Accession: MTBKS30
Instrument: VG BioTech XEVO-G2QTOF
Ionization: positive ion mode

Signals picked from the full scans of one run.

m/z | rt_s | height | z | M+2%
127.039 | 235 | 7.6e1 | - | -
303.050 | 235 | 1.5e4 | 1 | 3
611.162 | 235 | 3.1e3 | 1 | 5
465.105 | 235 | 2.5e3 | 1 | -
129.054 | 235 | 3.8e2 | - | -
145.049 | 235 | 1.1e2 | - | -
306.052 | 235 | 3.6e1 | - | -
304.057 | 239 | 1.5e2 | - | -
85.026 | 245 | 5.6e1 | - | -
287.054 | 246 | 2.8e3 | - | -
450.123 | 251 | 1.4e2 | - | -
287.055 | 251 | 1.0e4 | - | -
449.108 | 251 | 1.6e3 | 1 | 4
595.167 | 251 | 1.6e3 | 1 | -
129.053 | 251 | 3.4e2 | - | -
71.050 | 251 | 5.9e1 | - | -
85.029 | 253 | 2.3e2 | - | -
147.063 | 253 | 1.6e2 | - | -
606.273 | 273 | 3.3e3 | 1 | -
624.286 | 273 | 2.4e3 | - | -
608.289 | 276 | 6.4e3 | 1 | 14
283.167 | 276 | 1.9e3 | 1 | -
404.188 | 276 | 1.8e3 | - | -
415.225 | 276 | 4.6e2 | - | -
266.161 | 276 | 3.7e2 | - | -
261.126 | 276 | 2.3e2 | - | -
125.095 | 276 | 2.3e2 | - | -
197.094 | 276 | 1.2e2 | - | -
132.010 | 276 | 1.2e2 | - | -
122.028 | 276 | 1.0e2 | - | -
253.156 | 276 | 6.1e1 | - | -
187.112 | 276 | 4.1e1 | - | -
143.084 | 276 | 3.2e1 | - | -
590.278 | 277 | 8.4e3 | 1 | -
169.085 | 277 | 1.3e3 | 1 | 94
263.142 | 277 | 7.1e2 | - | -
123.078 | 277 | 3.6e2 | - | -
423.203 | 277 | 3.5e2 | - | -
209.098 | 277 | 2.3e2 | - | -
122.026 | 277 | 2.0e2 | - | -
